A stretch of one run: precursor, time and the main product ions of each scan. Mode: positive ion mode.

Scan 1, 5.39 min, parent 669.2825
strong (>30%): 669.280 619.244 521.207
medium (5-30%): 637.253 601.233 547.186 516.169 324.123 323.115 278.118

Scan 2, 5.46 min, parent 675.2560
strong (>30%): 599.238 549.202
medium (5-30%): 593.192 330.170 317.129 316.096
weak (<5%): 643.227 534.177 522.188 521.206

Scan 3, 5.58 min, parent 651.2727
strong (>30%): 651.269 619.245
medium (5-30%): 608.270 601.233 495.126 342.132 324.123 316.097 292.095
weak (<5%): 407.077

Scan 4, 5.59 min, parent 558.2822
strong (>30%): 540.270
medium (5-30%): 453.165 360.063 324.123 298.143 292.096 266.118
weak (<5%): 342.134 296.127 88.113

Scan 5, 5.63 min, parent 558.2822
strong (>30%): 540.270
medium (5-30%): 526.257 453.165 324.122 298.144
weak (<5%): 296.128 292.098 266.117 217.156 124.166

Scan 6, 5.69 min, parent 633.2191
strong (>30%): 541.134 523.125 439.103 421.092 397.054 379.043
medium (5-30%): 505.113 475.103 463.101 391.082

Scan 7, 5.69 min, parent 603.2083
strong (>30%): 567.187 549.176 537.174 519.166 493.112 475.102 463.097 421.088 409.092 367.083

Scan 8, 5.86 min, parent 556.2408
strong (>30%): 440.218 384.156
medium (5-30%): 397.211 367.128 352.129 339.133 314.277 309.123 291.113 155.010

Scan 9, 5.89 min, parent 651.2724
strong (>30%): 651.265 619.244 601.233
medium (5-30%): 586.211 583.223 570.217 281.100
weak (<5%): 552.200 280.096 58.066

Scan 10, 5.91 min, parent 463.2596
strong (>30%): 463.261 431.233
medium (5-30%): 287.055
weak (<5%): 411.402 409.051 379.046 343.085 337.047 325.037 319.089

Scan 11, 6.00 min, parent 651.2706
strong (>30%): 619.244 601.233
medium (5-30%): 651.269 588.225
weak (<5%): 604.220 603.211 583.221 570.215

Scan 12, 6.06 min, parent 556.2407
strong (>30%): 384.156 367.129
medium (5-30%): 366.145 352.128 341.148 314.277 155.010
weak (<5%): 309.121 296.127 281.128

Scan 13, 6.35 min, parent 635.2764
strong (>30%): 635.273 603.249 240.102
medium (5-30%): 338.139
weak (<5%): 585.237 572.225 441.365 62.943

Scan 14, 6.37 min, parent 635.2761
strong (>30%): 635.275 603.249
medium (5-30%): 240.102
weak (<5%): 596.572 585.233 575.398 574.959 386.329 305.935 144.115

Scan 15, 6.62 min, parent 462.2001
strong (>30%): 462.199
medium (5-30%): 397.213 393.015 388.127 341.149 262.254 201.241 196.768

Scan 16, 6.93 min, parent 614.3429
strong (>30%): 540.271
medium (5-30%): 453.165 324.124 298.144
weak (<5%): 314.138 296.129 292.097 266.117 239.108 171.149

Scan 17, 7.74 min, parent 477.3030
strong (>30%): 283.151 207.099 177.088
medium (5-30%): 363.049 329.193 309.039 253.141
weak (<5%): 423.070 339.050 223.130

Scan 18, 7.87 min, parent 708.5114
strong (>30%): 663.454 607.391 551.329 495.266
medium (5-30%): 439.202
weak (<5%): 438.343 135.117 95.086 81.071 57.071

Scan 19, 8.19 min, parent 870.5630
strong (>30%): 870.562
medium (5-30%): 592.266 591.260 531.239 520.247 519.239
weak (<5%): 838.538 593.274 548.278 533.254

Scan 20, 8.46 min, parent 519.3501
strong (>30%): 253.140 207.099 177.088
medium (5-30%): 371.240 329.193 325.198 295.188 283.151 223.130 193.120

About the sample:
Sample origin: Erythrina herbacea
Acquired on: Orbitrap Fusion
Setting: botanical garden, adult live plants
Study: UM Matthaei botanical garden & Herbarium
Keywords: Plant peptides
